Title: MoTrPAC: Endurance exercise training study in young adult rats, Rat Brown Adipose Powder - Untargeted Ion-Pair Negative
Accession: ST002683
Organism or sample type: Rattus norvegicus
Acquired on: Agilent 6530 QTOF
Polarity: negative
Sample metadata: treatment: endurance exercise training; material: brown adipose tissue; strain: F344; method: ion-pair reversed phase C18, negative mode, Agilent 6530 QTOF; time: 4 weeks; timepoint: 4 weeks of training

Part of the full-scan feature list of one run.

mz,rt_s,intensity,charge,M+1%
766.060,807,2.4e3,-,-
897.068,807,2.3e3,-,-
892.212,808,8.5e3,1,34
555.354,808,5.7e3,-,-
663.029,808,5.3e3,1,65
617.022,808,5.0e3,-,-
807.047,808,4.9e3,1,51
749.050,808,4.9e3,-,-
631.026,808,4.8e3,-,-
565.020,808,4.7e3,-,-
699.033,808,4.7e3,-,-
825.051,808,4.1e3,-,-
813.048,808,3.6e3,1,66
716.048,808,3.1e3,-,-
475.012,808,3.0e3,-,-
863.058,808,2.9e3,-,-
650.029,808,2.9e3,-,-
857.057,808,2.8e3,-,-
461.011,808,2.8e3,-,-
768.051,808,2.7e3,-,-
529.064,808,2.6e3,-,-
879.056,808,2.6e3,-,-
875.059,808,2.5e3,-,-
887.061,808,2.3e3,-,-
693.036,809,6.2e3,-,-
637.019,809,6.1e3,-,-
755.043,809,5.7e3,-,-
719.037,809,5.7e3,-,-
759.041,809,5.5e3,-,-
769.046,809,5.4e3,-,-
771.044,809,5.4e3,-,-
757.041,809,5.2e3,-,-
653.028,809,5.2e3,-,-
805.048,809,5.0e3,-,-
763.038,809,4.7e3,-,-
795.043,809,4.2e3,-,-
533.014,809,4.1e3,1,41
831.057,809,4.0e3,1,53
849.057,809,3.6e3,-,-
847.056,809,3.6e3,-,-
841.049,809,3.5e3,-,-
612.036,809,3.1e3,-,-
788.055,809,3.0e3,-,-
670.035,809,2.8e3,-,-
871.063,809,2.7e3,-,-
485.012,809,2.6e3,-,-
606.037,809,2.3e3,-,-
316.921,810,9.1e3,-,-
709.036,810,5.8e3,1,61
745.035,810,5.6e3,-,-
721.038,810,5.6e3,-,-
609.025,810,5.0e3,1,63
625.030,810,4.8e3,-,-
791.043,810,4.7e3,-,-
797.049,810,4.5e3,-,-
781.042,810,4.4e3,-,-
573.022,810,4.3e3,-,-
845.055,810,3.9e3,-,-
839.054,810,3.8e3,-,-
628.033,810,3.4e3,-,-
656.042,810,3.4e3,-,-
786.055,810,3.1e3,-,-
582.025,810,3.0e3,-,-
592.034,810,2.6e3,-,-
725.038,811,6.6e3,-,-
697.039,811,5.8e3,-,-
741.040,811,5.7e3,1,62
689.034,811,5.7e3,-,-
753.045,811,5.1e3,-,-
703.036,811,5.1e3,-,-
783.055,811,4.6e3,-,-
712.045,811,3.7e3,-,-
620.032,811,2.9e3,-,-
596.038,811,2.8e3,-,-
895.060,811,2.3e3,-,-
651.029,812,7.6e3,1,43
683.034,812,6.5e3,-,-
645.030,812,5.9e3,1,59
737.040,812,5.3e3,-,-
773.043,812,5.3e3,-,-
761.043,812,5.2e3,-,-
649.023,812,5.2e3,-,-
691.035,812,5.0e3,-,-
673.035,812,4.8e3,-,-
749.041,812,4.6e3,-,-
551.014,812,4.1e3,-,-
835.052,812,3.8e3,-,-
706.043,812,3.7e3,-,-
813.054,812,3.6e3,-,-
822.053,812,3.1e3,-,-
865.057,812,3.0e3,-,-
818.059,812,2.6e3,-,-
824.056,812,2.6e3,-,-
464.301,813,8.2e3,-,-
733.039,813,5.8e3,-,-
527.297,813,5.8e3,1,40
661.032,813,5.6e3,-,-
723.039,813,5.2e3,-,-
623.027,813,4.9e3,-,-
779.045,813,4.9e3,-,-
819.050,813,4.2e3,-,-
585.016,813,4.1e3,-,-
829.062,813,3.8e3,1,60
648.035,813,3.5e3,-,-
507.010,813,3.0e3,-,-
718.050,813,2.9e3,-,-
679.034,814,5.9e3,-,-
675.035,814,5.6e3,1,60
793.047,814,4.8e3,-,-
666.038,814,3.7e3,-,-
728.043,814,3.6e3,-,-
567.014,814,3.4e3,-,-
698.041,814,3.3e3,-,-
654.034,814,3.2e3,-,-
756.049,814,3.2e3,-,-
596.030,814,2.9e3,-,-
670.044,814,2.9e3,-,-
700.045,814,2.8e3,-,-
782.051,814,2.7e3,-,-
787.046,815,6.1e3,1,57
713.032,815,6.0e3,-,-
747.040,815,5.8e3,1,57
751.039,815,5.6e3,-,-
681.031,815,5.4e3,-,-
605.018,815,5.2e3,-,-
705.033,815,5.2e3,-,-
775.044,815,4.9e3,1,60
639.030,815,4.4e3,-,-
532.112,815,4.4e3,-,-
678.040,815,3.5e3,-,-
704.046,815,3.5e3,-,-
754.050,815,3.4e3,-,-
660.039,815,3.3e3,-,-
672.039,815,3.1e3,-,-
772.052,815,3.1e3,-,-
447.134,816,1.3e4,1,18
743.041,816,5.2e3,-,-
510.129,816,5.1e3,-,-
737.036,816,5.1e3,-,-
767.046,816,4.8e3,1,59
673.025,816,4.5e3,-,-
617.086,816,4.1e3,-,-
811.055,816,4.0e3,-,-
702.043,816,3.9e3,-,-
632.027,816,3.3e3,-,-
766.051,816,3.1e3,-,-
686.041,816,3.0e3,-,-
568.014,816,2.4e3,-,-
878.067,816,2.3e3,-,-
1081.718,817,7.9e3,-,-
727.035,817,6.5e3,-,-
739.038,817,5.6e3,-,-
549.012,817,3.6e3,-,-
724.048,817,3.4e3,-,-
690.043,817,3.3e3,-,-
804.061,817,3.2e3,-,-
802.054,817,3.2e3,-,-
634.026,817,3.0e3,-,-
855.059,817,2.8e3,-,-
503.005,817,2.5e3,-,-
624.028,817,2.4e3,-,-
489.003,817,2.3e3,-,-
715.038,818,6.7e3,1,47
669.029,818,5.8e3,-,-
707.036,818,5.7e3,1,58
695.032,818,5.5e3,1,70
731.035,818,5.2e3,-,-
573.008,818,4.5e3,-,-
621.027,818,4.3e3,1,51
799.050,818,3.9e3,1,73
714.042,818,3.8e3,-,-
734.045,818,3.5e3,-,-
720.045,818,3.5e3,-,-
666.032,818,3.2e3,-,-
784.054,818,3.1e3,-,-
644.035,818,3.1e3,-,-
820.057,818,2.7e3,-,-
664.354,818,2.4e3,-,-
996.741,819,9.6e3,-,-
473.268,819,5.9e3,-,-
445.199,819,5.9e3,-,-
711.035,819,5.8e3,-,-
701.032,819,5.8e3,-,-
627.021,819,4.7e3,-,-
821.048,819,3.9e3,-,-
770.046,819,3.6e3,-,-
684.037,819,3.6e3,-,-
680.039,819,3.4e3,-,-
694.041,819,3.4e3,-,-
758.047,819,3.4e3,-,-
539.010,819,3.3e3,-,-
752.048,819,3.3e3,-,-
674.043,819,3.1e3,-,-
543.011,819,3.1e3,-,-
545.006,819,3.1e3,-,-
794.058,819,3.0e3,-,-
762.043,819,3.0e3,-,-
764.047,819,3.0e3,-,-
834.056,819,3.0e3,-,-
778.047,819,3.0e3,-,-
804.053,819,2.9e3,-,-
832.067,819,2.4e3,-,-
830.056,819,2.4e3,-,-
836.064,819,2.4e3,-,-
687.026,820,5.7e3,-,-
688.040,820,3.3e3,-,-
840.054,820,3.0e3,-,-
668.035,820,2.9e3,-,-
638.032,820,2.8e3,-,-
812.041,820,2.7e3,-,-
430.292,820,2.6e3,-,-
810.054,820,2.5e3,-,-
362.158,821,6.8e3,-,-
1166.695,821,6.7e3,-,-
729.038,821,5.8e3,1,56
593.018,821,4.3e3,-,-
359.184,821,4.0e3,-,-
682.031,821,3.6e3,-,-
692.044,821,3.5e3,-,-
746.044,821,3.4e3,-,-
792.052,821,3.1e3,-,-
780.049,821,3.1e3,-,-
559.009,821,2.9e3,-,-
774.049,821,2.8e3,-,-
850.055,821,2.6e3,-,-
856.059,821,2.3e3,-,-
685.033,822,4.8e3,-,-
722.047,822,3.8e3,-,-
726.045,822,3.4e3,-,-
760.047,822,3.3e3,-,-
766.061,822,3.2e3,-,-
738.045,822,3.1e3,-,-
670.035,822,3.0e3,-,-
736.050,822,2.8e3,-,-
828.056,822,2.4e3,-,-
589.011,823,3.4e3,-,-
658.032,823,2.5e3,-,-
555.010,824,4.1e3,-,-
565.011,824,3.7e3,-,-
750.052,824,3.1e3,-,-
806.056,824,3.1e3,-,-
836.056,824,2.8e3,-,-
511.005,824,2.6e3,-,-
798.054,824,2.6e3,-,-
537.343,825,1.0e4,1,41
749.045,825,3.9e3,-,-
740.045,825,3.1e3,-,-
794.044,825,3.0e3,-,-
678.033,825,3.0e3,-,-
557.009,825,2.9e3,-,-
838.063,825,2.7e3,-,-
498.931,825,2.4e3,-,-
796.496,826,5.1e3,-,-
525.343,826,5.1e3,-,-
141.017,826,4.2e3,-,-
714.038,826,3.1e3,-,-
555.251,826,3.0e3,-,-
918.228,826,2.9e3,-,-
795.054,826,2.8e3,-,-
445.303,826,2.6e3,-,-
833.064,826,2.3e3,-,-
1019.702,827,1.3e4,1,71
838.543,827,9.1e3,1,49
515.314,827,5.3e3,1,34
621.362,827,4.5e3,-,-
782.481,827,3.8e3,-,-
647.021,827,3.7e3,-,-
712.412,827,2.9e3,-,-
760.054,827,2.6e3,-,-
796.049,827,2.6e3,-,-
621.017,828,3.3e3,-,-
690.038,828,2.9e3,-,-
854.057,828,2.7e3,-,-
696.034,828,2.4e3,-,-
323.187,829,4.5e3,-,-
699.019,829,4.0e3,-,-
770.055,829,2.8e3,-,-
816.056,829,2.8e3,-,-
778.051,829,2.6e3,-,-
573.013,829,2.5e3,-,-
964.269,830,6.8e3,1,39
988.268,830,4.2e3,1,49
730.051,830,2.6e3,-,-
498.291,831,9.9e3,-,-
496.305,831,5.4e3,1,38
633.016,831,3.6e3,-,-
530.996,832,2.6e3,-,-
287.122,833,1.2e4,-,-
280.159,833,4.0e3,-,-
514.361,833,3.1e3,-,-
692.042,833,2.7e3,-,-
765.048,834,2.5e3,-,-
996.741,835,1.1e4,-,-
475.285,835,8.6e3,-,-
538.281,835,2.9e3,-,-
231.944,836,6.3e3,-,-
426.261,836,3.8e3,-,-
562.278,836,3.8e3,-,-
732.048,836,2.5e3,-,-
790.056,836,2.4e3,-,-
868.065,837,5.1e3,-,-
472.261,837,3.2e3,-,-
786.045,837,2.5e3,-,-
659.014,837,2.4e3,-,-
411.250,838,1.0e4,-,-
468.259,838,7.6e3,-,-
473.220,838,5.6e3,1,36
391.289,838,3.1e3,-,-
826.028,838,2.7e3,-,-
920.240,839,6.1e3,1,41
484.277,839,3.7e3,-,-
62.987,839,2.8e3,-,-
1131.059,839,2.4e3,-,-
1057.051,839,2.3e3,-,-
911.763,841,1.1e4,-,-
1166.695,841,7.1e3,-,-
1171.059,841,2.5e3,-,-
1095.052,841,2.5e3,-,-
1189.060,841,2.4e3,-,-
1055.050,841,2.4e3,-,-
1153.058,841,2.4e3,-,-
1195.064,841,2.3e3,-,-
1185.059,841,2.3e3,-,-
1081.718,842,9.0e3,-,-
471.264,842,6.4e3,-,-
389.309,842,4.0e3,-,-
1103.050,842,2.7e3,-,-
1147.058,842,2.6e3,-,-
1121.052,842,2.6e3,-,-
1197.060,842,2.4e3,-,-
1089.049,842,2.3e3,-,-
1125.054,843,2.6e3,-,-
100.930,845,2.8e3,-,-
264.126,845,2.8e3,-,-
1091.009,845,2.5e3,-,-
1117.008,846,3.5e3,-,-
1171.001,846,3.3e3,-,-
1161.018,846,2.9e3,-,-
1085.006,846,2.8e3,-,-
1003.001,847,2.5e3,-,-
449.312,848,4.2e3,-,-
1167.016,848,2.9e3,-,-
1054.996,848,2.8e3,-,-
991.002,848,2.3e3,-,-
979.979,849,1.2e4,-,-
471.241,849,7.2e3,-,-
952.996,849,5.1e3,-,-
1163.001,849,3.5e3,-,-
1133.005,849,3.1e3,-,-
1104.996,849,2.9e3,-,-
1067.005,849,2.8e3,-,-
1026.992,849,2.7e3,-,-
1000.993,849,2.4e3,-,-
911.720,850,1.1e4,-,-
996.694,850,1.1e4,-,-
1037.978,850,5.1e3,-,-
132.919,850,4.2e3,-,-
115.916,850,3.0e3,-,-
1062.995,850,3.0e3,-,-
1068.993,850,2.8e3,-,-
1056.996,850,2.8e3,-,-
1034.992,850,2.8e3,-,-
1076.994,850,2.8e3,-,-
527.310,850,2.5e3,-,-
1042.995,850,2.5e3,-,-
1134.025,850,2.3e3,-,-
1075.003,851,3.1e3,-,-
1187.002,851,3.1e3,-,-
1153.008,851,3.0e3,-,-
1103.010,851,3.0e3,-,-
1093.006,851,2.8e3,-,-
1017.002,851,2.7e3,-,-
1037.002,851,2.3e3,-,-
1016.248,852,5.3e3,1,54
1185.003,852,3.6e3,-,-
472.239,852,3.6e3,-,-
1174.998,852,3.4e3,-,-
1088.988,852,3.1e3,-,-
1136.999,852,3.0e3,-,-
1177.010,852,2.9e3,-,-
1109.999,852,2.6e3,-,-
484.255,853,5.7e3,-,-
553.274,853,4.4e3,1,43
694.925,853,4.3e3,-,-
1110.999,853,4.0e3,-,-
1148.990,853,3.9e3,-,-
1074.993,853,3.5e3,-,-
1134.997,853,3.3e3,-,-
1106.999,853,3.2e3,-,-
1120.995,853,3.1e3,-,-
1169.006,853,3.0e3,-,-
996.994,853,2.6e3,-,-
1040.987,853,2.6e3,-,-
283.123,854,4.2e3,-,-
1177.000,854,3.5e3,-,-
1192.999,854,3.4e3,-,-
1179.008,854,3.3e3,-,-
1118.996,854,3.3e3,-,-
1195.001,854,3.3e3,-,-
1173.000,854,3.1e3,-,-
